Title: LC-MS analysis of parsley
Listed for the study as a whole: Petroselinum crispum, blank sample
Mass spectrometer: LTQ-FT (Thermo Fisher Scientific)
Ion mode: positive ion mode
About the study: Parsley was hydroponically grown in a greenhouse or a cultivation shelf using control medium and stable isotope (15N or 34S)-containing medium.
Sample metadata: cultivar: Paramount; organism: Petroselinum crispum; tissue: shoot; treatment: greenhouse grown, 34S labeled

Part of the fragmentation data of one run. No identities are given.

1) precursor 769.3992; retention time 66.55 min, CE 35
m/z  Intensity
267.2643  56
285.2888  115
305.2407  56
316.2893  175
323.2079  100
393.1001  89
463.2875  421
557.2318  72
571.4268  247
572.3669  85
589.1041  88
605.5179  55
607.3065  591
637.3504  60
655.3530  134
670.1724  72
693.3436  60
712.8074  85
731.5934  52
733.5865  98
742.2748  81
751.4293  999

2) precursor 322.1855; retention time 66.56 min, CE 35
m/z  Intensity
95.0434  71
98.8821  56
111.1379  154
113.0080  126
124.0968  41
125.1449  34
131.0060  41
146.0492  27
149.0976  25
149.9966  25
171.1238  49
214.9455  26
260.0532  43
264.2272  47
276.2457  46
286.1745  132
290.8230  51
294.2268  38
303.2621  109
304.0956  999
305.2731  56
313.3322  42

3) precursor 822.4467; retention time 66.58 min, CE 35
m/z  Intensity
271.8626  32
376.9786  42
389.3501  39
395.3840  33
445.3097  59
452.4388  33
463.3848  272
526.2160  32
547.2882  32
607.4496  999
666.5269  44
688.3792  51
690.2247  49
710.0745  35
725.6450  107
751.5495  74
769.2355  269
769.8525  37
787.1235  91
790.1511  35
804.4155  119
806.4009  45

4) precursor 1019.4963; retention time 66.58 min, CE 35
m/z  Intensity
307.7117  42
310.1401  442
311.0042  157
461.1595  53
471.9267  91
692.5745  49
727.1353  52
728.1255  121
782.2833  38
815.2644  57
821.4268  77
838.3536  116
839.3329  438
854.5505  39
856.3451  173
857.3990  999
872.2568  104
890.1029  206
890.7844  61
944.1366  106
983.4202  86
1001.3718  581

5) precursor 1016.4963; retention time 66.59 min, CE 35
m/z  Intensity
308.1340  807
358.1851  54
461.2947  226
511.2952  95
529.2839  93
689.5578  92
707.4415  87
725.2504  346
779.5508  62
836.2422  579
851.4489  68
854.1685  999
854.8153  86
869.2468  155
887.2883  467
923.6316  86
930.5814  57
941.5076  182
980.3988  141
987.4861  157
998.2593  337
1000.1913  143

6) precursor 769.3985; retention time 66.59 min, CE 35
m/z  Intensity
261.2623  70
269.1973  86
298.8179  81
339.2502  303
413.1432  150
427.4201  106
433.4587  74
435.4512  82
438.9714  73
463.3723  414
485.4748  68
497.3691  116
543.4265  81
575.3533  127
577.4283  106
589.3494  155
607.4603  960
679.4998  109
688.5020  81
733.4383  129
746.9076  77
751.2458  999

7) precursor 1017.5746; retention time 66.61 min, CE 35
m/z  Intensity
308.2000  597
309.0934  187
335.2557  107
375.7697  104
469.9901  169
474.0493  209
495.2568  105
530.2003  104
622.8384  75
663.2045  85
708.1329  188
725.1838  111
785.7074  123
800.5494  93
834.6163  110
837.3804  624
855.2855  999
888.0823  217
942.3832  280
981.4847  344
987.8308  204
999.3481  296

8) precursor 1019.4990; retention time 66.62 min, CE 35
m/z  Intensity
310.1237  699
343.2484  80
405.3773  75
462.3817  85
615.7109  77
691.4343  83
709.6751  170
710.5710  92
718.3960  77
727.7289  326
821.2787  218
839.1165  454
839.7557  359
854.7610  77
856.6948  544
857.3182  999
872.6055  90
889.1681  122
890.4048  470
944.1464  150
957.8726  129
1001.3604  852

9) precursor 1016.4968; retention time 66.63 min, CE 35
m/z  Intensity
289.2134  35
307.2458  45
308.0840  390
401.4196  41
461.0222  43
529.4481  53
689.1965  43
707.4164  110
725.2776  123
818.6283  132
825.4023  58
836.2924  220
854.2639  999
887.2941  189
935.8347  55
941.0854  99
980.7144  34
982.7290  33
987.9410  32
998.3273  240
999.8071  68
1000.4343  52

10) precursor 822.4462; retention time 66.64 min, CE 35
m/z  Intensity
353.2482  79
356.0552  82
406.3362  46
446.1083  101
463.2570  138
464.4459  543
563.3956  53
579.9075  59
589.3796  74
605.2784  101
607.3268  265
608.3152  999
626.0135  54
628.1854  64
669.8023  82
677.5587  43
752.5356  54
756.5843  153
770.0753  233
779.1041  75
782.7428  122
805.2303  433

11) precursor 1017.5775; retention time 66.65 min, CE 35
m/z  Intensity
308.2726  346
309.1215  214
357.9138  93
519.0942  109
604.7838  108
689.2808  104
708.0417  145
725.0103  75
726.1009  228
777.9241  129
819.3076  104
837.4319  224
852.5839  344
854.0261  142
855.3702  999
862.5844  185
888.0924  121
930.8495  92
959.4609  133
979.1522  146
998.0269  253
999.3165  388

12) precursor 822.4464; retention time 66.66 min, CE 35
m/z  Intensity
271.2341  44
372.1035  120
446.2506  92
463.4736  202
464.2904  65
529.5853  46
537.3542  27
560.6115  51
590.1014  29
595.9252  91
607.5126  348
608.3154  999
647.1521  33
661.6347  40
703.3288  40
751.3112  27
752.4841  62
765.2260  49
770.4429  270
779.3523  116
787.7557  68
805.4568  33

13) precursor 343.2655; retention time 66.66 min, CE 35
m/z  Intensity
307.3394  42
325.2837  999

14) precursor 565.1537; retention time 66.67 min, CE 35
m/z  Intensity
271.0705  999
403.0489  59
433.1376  415
547.2945  50

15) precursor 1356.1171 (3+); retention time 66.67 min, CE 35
m/z  Intensity
570.6498  77
1183.3583  129
1192.2754  93
1197.9102  273
1198.6334  378
1218.8440  77
1232.0728  154
1247.4587  371
1248.2236  44
1297.0931  52
1303.4454  92
1337.8014  45
1404.0845  147
1460.6682  102
1533.9601  60
1647.7390  78
1648.4188  141
1788.1110  72
1796.7670  999
1797.7245  153
1847.3568  48
1848.0040  62

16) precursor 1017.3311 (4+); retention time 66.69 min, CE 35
m/z  Intensity
308.1179  377
690.4855  151
726.1689  147
765.9368  210
805.4392  98
837.2225  412
854.1852  100
855.3138  999
870.4246  100
878.5084  351
888.1755  276
957.5181  111
970.8241  210
973.1406  109
999.2369  474
1120.5195  105
1154.6470  150
1155.5690  357
1169.9465  174
1212.1239  95
1268.6206  107
1592.6503  115

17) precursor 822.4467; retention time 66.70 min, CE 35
m/z  Intensity
271.2235  45
445.5027  144
463.3307  167
464.3959  126
517.1212  58
607.5414  77
608.4726  999
623.1653  79
653.6605  105
687.2595  63
725.0427  78
741.7950  49
752.2795  258
757.7626  45
759.3509  98
765.8983  67
778.9072  58
786.8600  52
791.0173  58
800.0859  81
805.1996  153
811.4175  135

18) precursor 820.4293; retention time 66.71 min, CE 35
m/z  Intensity
334.3667  55
384.2651  50
420.3726  35
469.4424  48
517.1755  58
555.6484  23
558.7877  39
563.1670  24
577.4744  37
640.2717  39
645.3423  71
691.6953  46
760.0756  64
762.4338  32
774.9464  35
781.9154  50
784.3553  84
798.1165  95
802.0419  999

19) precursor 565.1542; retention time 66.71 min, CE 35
m/z  Intensity
271.0191  999
403.2092  35
433.1207  441

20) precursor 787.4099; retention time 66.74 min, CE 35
m/z  Intensity
267.3010  113
270.9962  307
287.1389  999
294.1487  187
358.3522  105
371.0567  231
396.3633  150
405.4454  213
481.3216  130
604.6185  185
611.2943  719
640.1774  271
663.8966  426
688.1591  115
707.3463  105
713.3193  114
741.9230  280
743.5190  196
746.0072  243
747.3279  186
750.6865  168
768.9356  969

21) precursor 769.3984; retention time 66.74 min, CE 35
m/z  Intensity
321.3024  110
412.1086  178
413.4813  110
432.4360  110
440.4218  102
480.9449  135
484.3058  122
552.5118  110
590.3524  380
598.7701  147
607.7322  262
608.3541  293
667.3793  177
695.8143  291
708.4183  143
716.2624  243
731.2214  210
734.4605  144
739.1776  192
751.6515  272
752.3023  999
756.7325  103

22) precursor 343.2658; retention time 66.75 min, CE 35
m/z  Intensity
307.3235  60
314.3645  163
315.2613  77
325.3060  999

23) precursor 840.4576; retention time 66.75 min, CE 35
m/z  Intensity
291.2272  988
310.2920  168
313.6815  461
350.9689  639
375.2045  999
438.7090  725
452.3441  213
500.9929  584
514.2799  846
516.0919  350
660.5467  326
668.8588  554
682.7653  191
717.2660  442
771.2289  986
793.6326  303
797.0113  259
798.2822  893
802.2765  440
805.3102  367
823.3309  418

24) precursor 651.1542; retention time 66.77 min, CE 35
m/z  Intensity
271.0418  999
403.0938  35
433.0355  39
475.1287  31
519.1489  599
565.0624  58

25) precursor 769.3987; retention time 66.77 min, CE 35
m/z  Intensity
269.2978  129
289.3027  96
294.1787  161
308.2821  103
310.2197  115
426.0104  148
451.3439  241
463.7238  109
523.2780  91
548.7692  102
582.4393  191
590.2061  110
608.5308  375
628.6315  160
638.2042  108
674.0274  140
678.0552  186
681.5549  154
710.4747  135
724.2549  314
738.0719  413
752.2972  999

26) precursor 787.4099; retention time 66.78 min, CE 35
m/z  Intensity
270.9850  313
272.2416  213
287.1477  999
465.3314  480
483.0660  130
513.4802  107
553.8587  101
563.3548  449
583.6703  129
607.1378  266
611.2180  242
615.0547  286
624.5587  122
658.9055  135
689.2532  85
699.4693  129
741.1584  96
743.0838  124
750.8129  90
757.7214  220
769.0834  234
770.0388  171

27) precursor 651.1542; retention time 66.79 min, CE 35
m/z  Intensity
271.0045  999
272.0143  842
404.1771  41
434.0828  75
501.8968  24
519.0316  257
520.1022  842
566.2614  97
569.4484  30
608.0842  24
633.7902  38

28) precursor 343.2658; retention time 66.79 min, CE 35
m/z  Intensity
307.2990  45
314.3570  193
325.2915  999

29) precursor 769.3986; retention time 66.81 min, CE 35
m/z  Intensity
267.2258  198
285.1674  90
334.0918  68
337.2948  67
346.0822  168
384.0610  155
442.2957  64
560.2999  68
590.2680  115
598.5761  91
601.8301  94
608.3531  560
618.5410  82
627.1213  113
656.1220  74
683.2014  81
691.0405  67
716.2103  149
734.1320  213
739.9533  85
752.1248  999
752.7651  238

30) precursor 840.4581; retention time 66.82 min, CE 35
m/z  Intensity
468.3047  218
553.1588  400
555.4612  207
607.2419  264
678.3155  999
704.8212  468
711.4095  260
724.2037  126
730.1735  428
758.4957  754
766.3364  739
796.1001  140
822.5563  208

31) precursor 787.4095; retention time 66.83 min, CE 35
m/z  Intensity
271.3040  185
287.1436  999
337.1255  78
392.1572  113
499.2927  73
518.7764  81
521.0327  84
607.4349  160
611.4094  128
615.3776  176
623.0737  105
627.4316  139
654.9754  123
689.0279  97
696.5663  135
730.9873  217
737.4003  112
741.0821  211
742.8789  183
745.4288  70
752.5201  123
769.1284  279

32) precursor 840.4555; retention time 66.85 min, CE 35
m/z  Intensity
443.4924  771
450.4802  617
460.2982  394
464.2485  399
490.5598  246
534.1123  411
554.3410  500
574.4024  246
579.6164  277
602.3381  171
603.9820  144
660.0015  156
674.0081  999
678.2964  231
679.2533  205
711.5334  171
742.2825  155
768.5862  201
800.9116  444

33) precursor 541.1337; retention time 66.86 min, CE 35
m/z  Intensity
181.0210  99
211.1344  322
226.9084  89
229.1524  518
231.0124  762
237.1165  94
255.1217  999
273.1307  413
325.2408  100
341.1263  196
344.9009  102
358.7717  308
377.1700  519
378.7711  113
437.1803  155
465.5424  102
481.3152  129
482.2629  95
513.4548  91
522.4611  162
523.2336  435
524.1112  88

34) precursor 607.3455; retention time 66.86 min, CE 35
m/z  Intensity
257.2104  52
267.1302  121
269.2423  112
271.0430  999
285.0921  49
313.1230  40
321.3127  44
339.2693  135
377.2653  101
393.2775  37
395.2286  466
445.3147  102
463.3801  137
475.0999  611
479.1988  69
487.3636  90
525.8538  39
547.5334  49
549.4754  39
553.3769  44
571.4183  62
589.3218  353

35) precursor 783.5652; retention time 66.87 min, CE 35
m/z  Intensity
271.1028  406
287.3322  271
325.2496  105
393.2449  99
403.1972  999
491.3024  104
503.6021  204
553.2128  86
588.3174  82
590.4796  145
601.1030  139
604.2094  137
621.3976  87
631.6534  127
633.3182  508
647.5004  87
651.1171  869
653.2525  106
723.5524  186
735.2105  137
754.9918  120
765.3573  858

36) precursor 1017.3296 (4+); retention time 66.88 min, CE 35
m/z  Intensity
308.1540  390
454.9910  94
518.7557  184
528.8451  83
688.8331  110
690.3372  118
818.4711  385
823.3899  112
837.2333  236
852.3875  113
854.1394  999
855.0345  315
856.2369  328
887.3831  121
936.0327  133
941.3918  106
942.1858  125
964.6919  105
980.5717  155
981.5156  97
998.2798  282
999.4213  259

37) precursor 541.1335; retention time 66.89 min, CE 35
m/z  Intensity
165.1303  351
210.9589  114
213.2129  152
227.1139  353
229.1122  376
231.1192  999
237.1762  110
255.1711  925
272.9689  306
293.1632  99
295.2822  114
315.1945  114
341.2023  252
359.0282  495
377.1818  725
385.4331  87
393.1798  84
437.1100  178
460.2099  109
481.1865  173
494.5109  93
523.0985  528

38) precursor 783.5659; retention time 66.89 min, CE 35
m/z  Intensity
271.0632  332
283.2191  115
311.1616  324
317.0940  106
328.9735  99
403.1880  999
503.4323  148
521.5463  127
535.3017  212
540.1409  83
559.3755  83
565.1397  169
567.4094  89
599.2775  127
613.0069  103
615.0373  78
651.2175  178
669.4716  107
712.5453  136
720.1187  107
723.3388  111
765.2838  816

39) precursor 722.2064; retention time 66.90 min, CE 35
m/z  Intensity
229.0089  32
333.0649  92
342.7519  28
377.2868  127
436.0408  28
524.1741  74
540.9923  999
541.7506  48
548.5015  68
560.4525  164
561.6303  135
576.6931  34
587.1688  134
600.0440  32
615.4471  45
616.6292  76
649.8540  108
651.1107  63
686.2513  120
693.6974  41
703.2200  115
704.1762  48

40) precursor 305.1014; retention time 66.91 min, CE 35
m/z  Intensity
203.0171  999
287.2559  25

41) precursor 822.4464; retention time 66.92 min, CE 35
m/z  Intensity
445.4458  36
463.2269  441
589.4494  32
607.3920  999
751.0152  22
751.6734  116
768.6144  57
769.2501  129
786.3569  37
804.3471  24
809.4512  24

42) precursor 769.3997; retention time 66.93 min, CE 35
m/z  Intensity
285.2083  43
303.2203  47
412.1784  42
427.3344  81
449.0217  53
463.2698  263
467.4808  119
505.3538  53
517.3579  45
529.2982  58
553.1036  51
555.0894  44
589.1797  200
607.4133  447
614.5167  44
626.1856  67
673.8646  47
683.2737  56
711.4898  53
715.4861  82
733.2039  160
751.1987  999

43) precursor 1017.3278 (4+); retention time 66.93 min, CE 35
m/z  Intensity
308.1282  245
309.1635  205
470.1115  291
508.2843  304
593.3455  289
605.4989  215
693.2031  246
807.0739  305
836.5887  396
837.7505  384
854.0660  605
855.2456  591
869.2892  256
887.5244  526
926.7347  237
942.4205  376
980.2062  396
998.4583  999
999.2598  656
1093.1149  280
1132.2283  303
1481.3297  756

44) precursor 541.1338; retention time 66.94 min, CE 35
m/z  Intensity
164.9557  170
172.9910  169
180.9756  140
185.0658  178
187.0205  342
193.1328  141
210.9952  506
213.2177  184
227.0011  115
229.1162  657
231.0451  609
237.0580  108
255.1222  999
273.0802  771
290.9796  108
309.3124  157
359.0150  283
377.0939  535
409.2634  145
437.1924  123
523.2476  504
532.0914  330

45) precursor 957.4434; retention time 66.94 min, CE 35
m/z  Intensity
672.3352  65
706.3780  46
777.3823  74
795.2097  999
903.4588  26
921.3000  59
939.2834  33

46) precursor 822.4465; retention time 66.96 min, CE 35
m/z  Intensity
445.2908  56
463.3785  424
607.2905  999
751.3141  157
765.6201  27
769.0029  133
790.1066  27
804.0242  39
804.7612  21
807.7741  38

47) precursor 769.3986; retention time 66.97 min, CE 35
m/z  Intensity
269.3033  79
271.2167  60
395.2783  140
435.5059  72
445.2255  114
463.4390  465
483.0698  72
529.1093  126
541.6449  59
543.2332  71
557.4608  116
571.3420  372
589.4749  183
606.6307  62
607.3971  806
661.7731  93
677.2380  58
703.6973  76
733.5266  153
750.7742  342
751.4503  999
752.3207  130

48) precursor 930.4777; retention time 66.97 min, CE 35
m/z  Intensity
645.4519  65
679.5145  92
750.3736  81
768.3068  999
792.3782  25
810.3375  23
858.4487  23
876.4908  30
894.4354  60

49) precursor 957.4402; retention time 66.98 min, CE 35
m/z  Intensity
672.3599  74
706.4405  58
777.3198  121
795.2535  999
837.3949  24
903.4074  36
921.4750  40
939.3742  23

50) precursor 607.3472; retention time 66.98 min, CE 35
m/z  Intensity
195.1308  57
267.2370  189
269.2714  145
271.1375  999
285.2566  133
303.2523  40
321.2825  102
339.1736  207
377.2991  111
395.2129  353
403.2296  39
445.2853  69
463.2787  205
475.1349  663
479.3323  84
507.3523  45
529.2803  41
533.3940  77
547.2341  38
553.5072  85
571.4752  125
589.3671  349

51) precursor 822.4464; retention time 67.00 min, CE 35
m/z  Intensity
445.4095  77
463.3586  297
529.5110  23
589.6096  44
607.3121  999
625.2182  23
660.5472  24
673.6174  22
751.4299  136
765.9949  59
769.5466  46
804.4450  48

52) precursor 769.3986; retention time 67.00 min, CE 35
m/z  Intensity
269.1017  62
285.3488  54
309.3141  44
389.3224  34
395.2727  84
445.3294  92
463.3610  203
476.0889  54
529.3357  50
543.1705  62
557.2238  38
571.3575  129
589.1976  100
607.3953  335
635.6183  35
665.2520  40
671.0287  58
673.5679  44
679.4571  42
715.3976  89
733.2930  136
751.1360  999

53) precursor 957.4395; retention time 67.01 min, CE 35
m/z  Intensity
672.2838  59
706.2590  58
777.3786  105
795.2863  999
837.3143  32
903.2045  21
921.3913  52
939.3775  29

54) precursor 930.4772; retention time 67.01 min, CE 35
m/z  Intensity
645.4455  61
679.4833  121
750.3353  81
767.7437  87
768.3555  999
792.3193  33
858.3255  27
876.4537  50
894.3311  68

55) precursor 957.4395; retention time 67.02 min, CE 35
m/z  Intensity
672.5753  37
673.4435  50
707.4980  64
777.6651  35
778.3342  83
795.5266  267
796.2907  999
904.4855  32
922.3657  62
940.3320  40

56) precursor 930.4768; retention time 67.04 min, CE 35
m/z  Intensity
645.3734  61
679.4620  109
750.3138  69
768.2925  999
792.5188  26
810.3648  20
858.5388  22
876.4608  40
894.3702  60

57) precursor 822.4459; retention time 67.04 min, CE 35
m/z  Intensity
446.4254  104
463.7020  203
464.5227  256
519.0988  82
547.3754  61
557.2462  51
590.4943  75
607.2913  195
608.3553  999
615.4665  85
617.7836  34
626.3654  31
657.0007  90
733.2645  134
734.1096  81
752.2893  225
769.8622  202
770.6295  94
774.2616  43
804.6512  74
805.6148  76
806.6981  68

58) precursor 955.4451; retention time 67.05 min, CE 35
m/z  Intensity
672.3619  55
704.3830  74
775.3730  87
793.2481  999
835.3465  29
919.3038  71
937.3020  40

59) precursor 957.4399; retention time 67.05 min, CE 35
m/z  Intensity
673.4554  80
706.5201  25
707.4861  77
777.3476  22
778.2910  118
795.4848  275
796.4214  999
837.9080  37
904.3238  36
922.4814  73
940.3232  38

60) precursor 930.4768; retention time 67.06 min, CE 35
m/z  Intensity
645.6587  23
646.4185  59
679.3348  35
680.3394  126
734.4412  21
750.5756  31
751.3627  78
768.5687  245
769.3897  999
793.4332  45
811.4000  32
859.3143  20
877.5836  55
895.5119  76
913.4399  31

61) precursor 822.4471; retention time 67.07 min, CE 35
m/z  Intensity
269.3107  47
375.2789  50
399.0198  23
445.4480  50
446.1718  34
458.1736  50
463.3776  196
464.2778  332
572.2870  39
575.2023  45
589.2972  80
595.9388  100
607.6991  562
608.4449  999
660.9500  29
683.3571  44
722.6256  24
725.1815  50
752.2906  152
770.3961  218
779.0933  37
805.4100  124

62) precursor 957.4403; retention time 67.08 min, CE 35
m/z  Intensity
655.3990  21
673.3696  80
707.4129  73
777.2607  42
778.3828  119
795.5240  354
796.3049  999
838.2676  37
904.4611  40
922.3018  77
940.3728  62

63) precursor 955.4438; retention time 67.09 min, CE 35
m/z  Intensity
672.3106  72
704.4988  40
775.3694  119
793.2832  999
835.4393  25
901.2375  20
919.4671  54
937.4811  49
